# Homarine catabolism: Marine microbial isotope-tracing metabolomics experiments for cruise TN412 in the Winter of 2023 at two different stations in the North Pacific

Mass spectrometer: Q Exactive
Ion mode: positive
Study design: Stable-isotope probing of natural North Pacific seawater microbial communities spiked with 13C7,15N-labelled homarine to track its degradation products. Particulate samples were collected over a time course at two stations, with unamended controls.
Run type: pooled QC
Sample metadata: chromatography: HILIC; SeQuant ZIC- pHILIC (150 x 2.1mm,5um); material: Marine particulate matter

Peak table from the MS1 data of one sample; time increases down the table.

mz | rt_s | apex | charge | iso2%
625.790 | 13 | 1.4e5 | - | -
169.950 | 14 | 2.1e5 | - | -
382.130 | 14 | 1.8e5 | - | -
448.851 | 14 | 1.6e5 | - | -
147.959 | 14 | 1.5e5 | - | -
863.811 | 14 | 1.4e5 | - | -
381.894 | 15 | 1.3e5 | - | -
185.115 | 15 | 1.1e5 | - | -
855.768 | 15 | 1.1e5 | - | -
104.009 | 15 | 1.0e5 | - | -
699.794 | 15 | 1.3e5 | - | -
721.775 | 15 | 8.4e4 | - | -
97.085 | 15 | 8.2e4 | - | -
87.056 | 15 | 7.7e4 | - | -
65.020 | 15 | 5.8e4 | - | -
75.094 | 16 | 7.8e4 | - | -
296.928 | 17 | 9.7e4 | - | -
185.165 | 18 | 9.5e4 | - | -
122.097 | 18 | 6.4e4 | - | -
105.043 | 19 | 2.5e5 | - | -
169.980 | 20 | 2.5e5 | - | -
227.253 | 20 | 6.3e4 | - | -
95.025 | 21 | 1.1e5 | - | -
128.876 | 21 | 8.6e4 | - | -
128.878 | 21 | 8.4e4 | - | -
106.972 | 21 | 8.0e4 | - | -
382.879 | 22 | 1.8e5 | - | -
297.922 | 22 | 1.7e5 | - | -
332.869 | 22 | 9.7e4 | - | -
656.833 | 22 | 9.5e4 | - | -
554.815 | 22 | 7.6e4 | - | -
863.813 | 22 | 7.2e4 | - | -
253.931 | 22 | 6.1e4 | - | -
403.887 | 23 | 1.5e5 | - | -
178.123 | 23 | 1.1e5 | - | -
209.973 | 23 | 1.0e5 | - | -
101.071 | 25 | 7.1e4 | - | -
579.865 | 25 | 1.4e5 | - | -
363.088 | 25 | 1.1e5 | - | -
358.881 | 25 | 7.5e4 | - | -
832.312 | 27 | 7.9e4 | - | -
140.127 | 27 | 6.9e4 | - | -
128.107 | 28 | 8.4e4 | - | -
706.341 | 28 | 8.7e4 | - | -
73.065 | 28 | 5.8e4 | - | -
91.030 | 29 | 1.2e5 | - | -
572.851 | 29 | 8.9e4 | - | -
466.842 | 29 | 7.1e4 | - | -
113.119 | 29 | 6.0e4 | - | -
290.269 | 29 | 5.8e4 | - | -
286.212 | 29 | 5.1e4 | - | -
129.335 | 30 | 1.1e5 | - | -
133.106 | 30 | 7.1e4 | - | -
428.276 | 31 | 1.6e5 | - | -
143.154 | 31 | 6.6e4 | - | -
65.020 | 31 | 5.7e4 | - | -
426.869 | 32 | 9.2e4 | - | -
435.182 | 32 | 8.8e4 | - | -
697.323 | 33 | 8.6e4 | - | -
332.869 | 33 | 8.4e4 | - | -
296.928 | 33 | 7.7e4 | - | -
739.313 | 34 | 1.3e5 | - | -
135.102 | 34 | 8.4e4 | - | -
211.952 | 34 | 5.0e4 | - | -
435.855 | 35 | 7.0e4 | - | -
197.129 | 35 | 5.6e4 | - | -
718.835 | 36 | 7.4e4 | - | -
259.148 | 36 | 7.0e4 | - | -
696.852 | 36 | 6.6e4 | - | -
292.908 | 36 | 6.0e4 | - | -
129.031 | 37 | 8.2e4 | - | -
605.793 | 37 | 5.3e4 | - | -
88.113 | 38 | 1.2e5 | - | -
113.071 | 38 | 6.1e4 | - | -
67.055 | 38 | 5.0e4 | - | -
228.069 | 38 | 4.4e4 | - | -
158.165 | 38 | 5.8e4 | - | -
227.240 | 38 | 5.6e4 | - | -
178.123 | 39 | 8.7e4 | - | -
497.856 | 40 | 7.6e4 | - | -
400.916 | 40 | 7.3e4 | - | -
125.082 | 41 | 8.8e4 | - | -
128.846 | 41 | 5.1e4 | - | -
506.880 | 41 | 4.1e4 | - | -
487.843 | 43 | 7.0e4 | - | -
296.928 | 44 | 6.7e4 | - | -
102.975 | 44 | 6.5e4 | - | -
602.350 | 44 | 5.9e4 | - | -
277.199 | 44 | 5.7e4 | - | -
129.062 | 44 | 5.0e4 | - | -
398.841 | 45 | 6.8e4 | - | -
484.899 | 45 | 5.6e4 | - | -
123.959 | 45 | 4.4e4 | - | -
812.303 | 47 | 7.3e4 | - | -
144.927 | 47 | 5.4e4 | - | -
728.322 | 48 | 7.2e4 | - | -
436.343 | 48 | 6.5e4 | - | -
80.948 | 48 | 5.1e4 | - | -
142.123 | 48 | 5.6e4 | - | -
488.841 | 48 | 4.4e4 | - | -
127.073 | 48 | 4.3e4 | - | -
367.094 | 50 | 2.8e5 | - | -
226.937 | 50 | 7.8e4 | - | -
353.936 | 50 | 7.7e4 | - | -
122.097 | 50 | 5.7e4 | - | -
718.803 | 51 | 7.3e4 | - | -
506.881 | 51 | 5.0e4 | - | -
230.248 | 52 | 6.8e4 | - | -
232.120 | 52 | 5.9e4 | - | -
67.042 | 52 | 5.5e4 | - | -
382.905 | 52 | 5.4e4 | - | -
253.931 | 52 | 5.2e4 | - | -
362.093 | 53 | 1.3e5 | - | -
285.200 | 53 | 4.6e4 | - | -
362.023 | 54 | 9.8e4 | - | -
252.025 | 54 | 8.0e4 | - | -
634.820 | 54 | 6.6e4 | - | -
215.088 | 54 | 5.3e4 | - | -
212.074 | 54 | 4.7e4 | - | -
294.873 | 54 | 4.4e4 | - | -
133.106 | 54 | 4.2e4 | - | -
108.081 | 55 | 6.5e4 | - | -
257.153 | 56 | 9.1e4 | - | -
112.421 | 56 | 4.8e4 | - | -
235.080 | 56 | 3.5e4 | - | -
290.269 | 57 | 4.9e4 | - | -
297.041 | 57 | 6.1e4 | - | -
128.877 | 57 | 5.6e4 | - | -
112.051 | 57 | 4.7e4 | - | -
739.811 | 58 | 4.3e4 | - | -
164.067 | 58 | 3.6e4 | - | -
354.099 | 59 | 1.1e5 | - | -
116.017 | 59 | 9.5e4 | - | -
717.331 | 59 | 8.3e4 | - | -
749.802 | 59 | 8.0e4 | - | -
166.098 | 59 | 6.0e4 | - | -
310.061 | 59 | 4.8e4 | - | -
358.234 | 59 | 4.8e4 | - | -
791.794 | 60 | 4.8e4 | - | -
127.073 | 60 | 4.7e4 | - | -
65.020 | 60 | 4.7e4 | - | -
436.343 | 60 | 4.0e4 | - | -
363.088 | 61 | 5.9e4 | - | -
210.058 | 61 | 4.4e4 | - | -
895.784 | 61 | 3.3e4 | - | -
94.046 | 62 | 1.6e5 | - | -
129.335 | 62 | 7.0e4 | - | -
286.117 | 62 | 6.4e4 | - | -
885.795 | 62 | 5.7e4 | - | -
193.095 | 62 | 5.4e4 | - | -
112.200 | 63 | 3.1e4 | - | -
112.175 | 64 | 5.0e4 | - | -
297.050 | 65 | 3.6e5 | - | -
339.265 | 65 | 2.8e5 | 1 | -
484.899 | 65 | 5.9e4 | - | -
117.066 | 65 | 4.9e4 | - | -
844.775 | 65 | 4.7e4 | - | -
292.014 | 65 | 3.5e4 | - | -
101.071 | 66 | 2.0e5 | - | -
110.072 | 66 | 1.0e5 | - | -
125.082 | 66 | 8.3e4 | - | -
342.107 | 66 | 8.3e4 | - | -
113.071 | 66 | 7.0e4 | - | -
102.067 | 66 | 4.6e4 | - | -
89.072 | 66 | 4.1e4 | - | -
129.062 | 66 | 4.1e4 | - | -
82.066 | 67 | 3.9e4 | - | -
149.117 | 68 | 5.1e4 | - | -
812.303 | 68 | 3.8e4 | - | -
123.960 | 68 | 3.8e4 | - | -
89.108 | 69 | 6.8e4 | - | -
623.830 | 69 | 5.1e4 | - | -
95.019 | 69 | 3.2e4 | - | -
129.335 | 70 | 6.3e4 | - | -
107.071 | 70 | 3.9e4 | - | -
253.931 | 71 | 3.7e4 | - | -
112.024 | 71 | 3.2e4 | - | -
105.045 | 73 | 5.0e4 | - | -
80.948 | 73 | 4.7e4 | - | -
294.952 | 74 | 2.2e5 | - | -
573.252 | 74 | 1.4e5 | - | -
334.944 | 74 | 1.2e5 | - | -
129.031 | 75 | 6.8e4 | - | -
112.175 | 75 | 5.8e4 | - | -
215.077 | 75 | 5.5e4 | - | -
581.838 | 75 | 5.4e4 | - | -
663.848 | 75 | 4.6e4 | - | -
436.342 | 75 | 4.6e4 | - | -
220.133 | 75 | 4.1e4 | - | -
596.328 | 75 | 7.0e4 | - | -
212.074 | 75 | 6.1e4 | - | -
108.081 | 75 | 4.7e4 | - | -
300.199 | 75 | 3.4e4 | - | -
811.803 | 76 | 7.1e4 | - | -
298.922 | 76 | 4.5e4 | - | -
487.866 | 77 | 3.3e4 | - | -
293.191 | 78 | 1.5e5 | - | -
574.254 | 78 | 4.0e4 | - | -
408.223 | 79 | 5.1e4 | - | -
96.081 | 80 | 2.8e5 | - | -
460.271 | 80 | 2.6e5 | - | -
67.055 | 80 | 8.1e4 | - | -
415.211 | 80 | 7.5e4 | - | -
420.222 | 80 | 4.8e4 | - | -
559.856 | 80 | 4.7e4 | - | -
522.294 | 80 | 3.8e4 | - | -
243.685 | 81 | 3.5e5 | 2 | -
226.937 | 81 | 6.3e4 | - | -
293.692 | 81 | 4.9e4 | - | -
358.881 | 81 | 4.1e4 | - | -
325.238 | 82 | 1.9e5 | 1 | -
514.287 | 83 | 2.4e5 | - | -
461.273 | 83 | 7.7e4 | - | -
442.338 | 83 | 7.3e4 | - | -
340.285 | 83 | 6.3e4 | - | -
389.251 | 83 | 5.7e4 | - | -
285.200 | 83 | 3.7e4 | - | -
398.885 | 83 | 3.6e4 | - | -
325.126 | 84 | 2.7e5 | 1 | -
392.192 | 84 | 1.7e5 | - | -
384.296 | 84 | 9.5e4 | - | -
485.359 | 84 | 8.5e4 | 1 | -
144.928 | 84 | 6.8e4 | - | -
371.299 | 84 | 6.8e4 | - | -
519.241 | 84 | 6.0e4 | - | -
185.115 | 84 | 5.8e4 | - | -
416.228 | 84 | 5.4e4 | - | -
506.881 | 84 | 4.7e4 | - | -
294.874 | 84 | 4.2e4 | - | -
362.269 | 85 | 9.1e4 | - | -
326.254 | 85 | 7.4e4 | - | -
372.275 | 85 | 1.5e5 | - | -
354.285 | 85 | 9.4e4 | - | -
379.267 | 85 | 6.9e4 | - | -
406.211 | 85 | 6.3e4 | - | -
406.295 | 85 | 6.2e4 | - | -
334.238 | 85 | 6.0e4 | - | -
235.081 | 85 | 4.9e4 | - | -
210.058 | 85 | 4.7e4 | - | -
382.296 | 85 | 4.7e4 | - | -
277.216 | 85 | 4.2e4 | - | -
295.227 | 85 | 4.1e4 | - | -
367.269 | 85 | 3.9e4 | - | -
288.290 | 85 | 3.7e4 | - | -
107.071 | 85 | 3.6e4 | - | -
387.180 | 87 | 3.1e5 | - | -
251.201 | 87 | 2.0e5 | - | -
384.311 | 87 | 1.2e5 | - | -
291.194 | 87 | 1.1e5 | - | -
445.234 | 87 | 8.7e4 | - | -
313.177 | 87 | 8.5e4 | - | -
405.211 | 87 | 8.1e4 | - | -
364.197 | 87 | 5.5e4 | - | -
364.285 | 87 | 4.2e4 | - | -
215.077 | 87 | 3.7e4 | - | -
308.231 | 87 | 3.2e4 | - | -
143.154 | 87 | 3.1e4 | - | -
380.280 | 87 | 2.6e5 | - | -
315.196 | 87 | 2.4e5 | 1 | -
101.071 | 87 | 1.8e5 | - | -
269.211 | 87 | 1.5e5 | - | -
355.188 | 87 | 9.0e4 | - | -
289.179 | 87 | 8.9e4 | - | -
515.290 | 87 | 6.4e4 | - | -
89.072 | 87 | 5.5e4 | - | -
316.285 | 87 | 5.1e4 | - | -
324.239 | 87 | 5.0e4 | - | -
102.067 | 87 | 4.9e4 | - | -
340.248 | 87 | 4.1e4 | - | -
356.243 | 87 | 4.0e4 | - | -
378.264 | 88 | 2.2e5 | - | -
299.201 | 88 | 1.4e5 | - | -
352.248 | 88 | 1.4e5 | - | -
310.238 | 88 | 1.2e5 | - | -
336.253 | 88 | 1.2e5 | - | -
273.185 | 88 | 1.2e5 | - | -
275.201 | 88 | 1.1e5 | - | -
376.248 | 88 | 8.4e4 | - | -
342.264 | 88 | 8.3e4 | - | -
338.269 | 88 | 7.6e4 | - | -
301.216 | 88 | 6.9e4 | - | -
277.180 | 88 | 6.6e4 | - | -
586.307 | 88 | 6.3e4 | - | -
335.222 | 88 | 5.3e4 | - | -
324.202 | 88 | 5.1e4 | - | -
381.878 | 88 | 5.1e4 | - | -
221.672 | 88 | 4.6e4 | - | -
347.219 | 88 | 4.0e4 | - | -
97.077 | 89 | 3.0e5 | - | -
404.207 | 89 | 2.9e5 | - | -
111.092 | 89 | 2.9e5 | - | -
110.072 | 89 | 2.7e5 | - | -
122.072 | 89 | 2.6e5 | - | -
137.082 | 89 | 2.0e5 | - | -
309.227 | 89 | 2.0e5 | - | -
348.202 | 89 | 1.8e5 | - | -
140.082 | 89 | 1.8e5 | - | -
312.253 | 89 | 1.7e5 | - | -
321.243 | 89 | 1.3e5 | - | -
136.087 | 89 | 1.3e5 | - | -
267.196 | 89 | 1.2e5 | - | -
109.076 | 89 | 9.3e4 | - | -
113.071 | 89 | 9.0e4 | - | -
166.098 | 89 | 8.3e4 | - | -
279.196 | 89 | 5.8e4 | - | -
100.051 | 89 | 5.5e4 | - | -
260.151 | 89 | 5.3e4 | - | -
138.066 | 89 | 5.2e4 | - | -
270.215 | 89 | 4.9e4 | - | -
377.170 | 89 | 4.9e4 | - | -
236.113 | 89 | 4.6e4 | - | -
341.211 | 89 | 3.4e4 | - | -
85.077 | 90 | 3.1e5 | - | -
321.174 | 90 | 1.4e5 | - | -
373.199 | 90 | 6.9e4 | - | -
409.162 | 90 | 6.2e4 | - | -
335.159 | 90 | 5.7e4 | - | -
252.204 | 90 | 4.5e4 | - | -
112.421 | 90 | 4.4e4 | - | -
319.227 | 90 | 3.6e4 | - | -
292.014 | 90 | 3.6e4 | - | -
263.164 | 91 | 2.8e5 | 1 | -
308.222 | 91 | 1.6e5 | - | -
249.185 | 91 | 1.3e5 | - | -
265.180 | 91 | 1.3e5 | - | -
344.243 | 91 | 1.2e5 | - | -
307.227 | 91 | 1.1e5 | - | -
307.190 | 91 | 7.0e4 | - | -
287.163 | 91 | 6.5e4 | - | -
358.295 | 91 | 5.2e4 | - | -
191.164 | 91 | 5.2e4 | - | -
273.167 | 91 | 4.9e4 | - | -
177.128 | 91 | 4.2e4 | - | -
296.243 | 91 | 4.2e4 | - | -
446.238 | 91 | 4.0e4 | - | -
117.070 | 91 | 3.8e4 | - | -
350.231 | 91 | 3.5e4 | - | -
549.866 | 91 | 3.5e4 | - | -
385.314 | 91 | 3.4e4 | - | -
316.212 | 92 | 3.3e5 | - | -
370.295 | 92 | 2.1e5 | - | -
259.148 | 92 | 2.0e5 | - | -
317.211 | 92 | 1.6e5 | - | -
394.259 | 92 | 1.6e5 | - | -
357.204 | 92 | 1.6e5 | 1 | -
333.206 | 92 | 1.5e5 | - | -
331.209 | 92 | 1.1e5 | - | -
258.054 | 92 | 1.0e5 | - | -
388.184 | 92 | 8.4e4 | - | -
354.264 | 92 | 8.3e4 | - | -
379.186 | 92 | 7.1e4 | - | -
412.269 | 92 | 6.8e4 | - | -
383.218 | 92 | 6.1e4 | - | -
302.233 | 92 | 6.0e4 | - | -
358.259 | 92 | 5.8e4 | - | -
249.149 | 92 | 5.7e4 | - | -
408.238 | 92 | 5.0e4 | - | -
191.128 | 92 | 4.8e4 | - | -
295.190 | 92 | 4.3e4 | - | -
101.060 | 92 | 4.3e4 | - | -
323.222 | 92 | 4.0e4 | - | -
372.302 | 92 | 3.9e4 | - | -
380.243 | 92 | 3.6e4 | - | -
621.856 | 92 | 3.4e4 | - | -
401.168 | 92 | 3.0e4 | - | -
98.097 | 93 | 1.7e5 | - | -
330.264 | 93 | 9.4e4 | - | -
309.206 | 93 | 8.5e4 | - | -
245.154 | 93 | 7.2e4 | - | -
392.243 | 93 | 6.8e4 | - | -
109.102 | 93 | 6.3e4 | - | -
400.306 | 93 | 6.2e4 | - | -
302.269 | 93 | 4.2e4 | - | -
153.091 | 93 | 4.0e4 | - | -
158.154 | 94 | 1.3e5 | - | -
396.275 | 94 | 1.2e5 | 1 | -
337.237 | 94 | 8.3e4 | - | -
324.217 | 94 | 6.1e4 | - | -
329.174 | 94 | 5.7e4 | - | -
251.164 | 94 | 3.3e4 | - | -
331.190 | 95 | 1.0e5 | 1 | -
368.243 | 95 | 9.2e4 | - | -
217.107 | 95 | 8.2e4 | - | -
381.283 | 95 | 7.3e4 | - | -
322.186 | 95 | 6.3e4 | - | -
145.101 | 95 | 3.8e4 | - | -
415.158 | 95 | 3.7e4 | - | -
77.039 | 95 | 3.5e4 | - | -
284.295 | 95 | 3.2e4 | - | -
361.235 | 95 | 3.1e4 | - | -
350.218 | 96 | 2.3e5 | - | -
356.280 | 96 | 1.1e5 | - | -
410.202 | 96 | 9.4e4 | - | -
300.217 | 96 | 8.8e4 | - | -
255.074 | 96 | 8.3e4 | - | -
287.149 | 96 | 7.2e4 | - | -
346.223 | 96 | 6.9e4 | - | -
295.066 | 96 | 6.1e4 | - | -
496.275 | 96 | 5.8e4 | - | -
233.092 | 96 | 5.7e4 | - | -
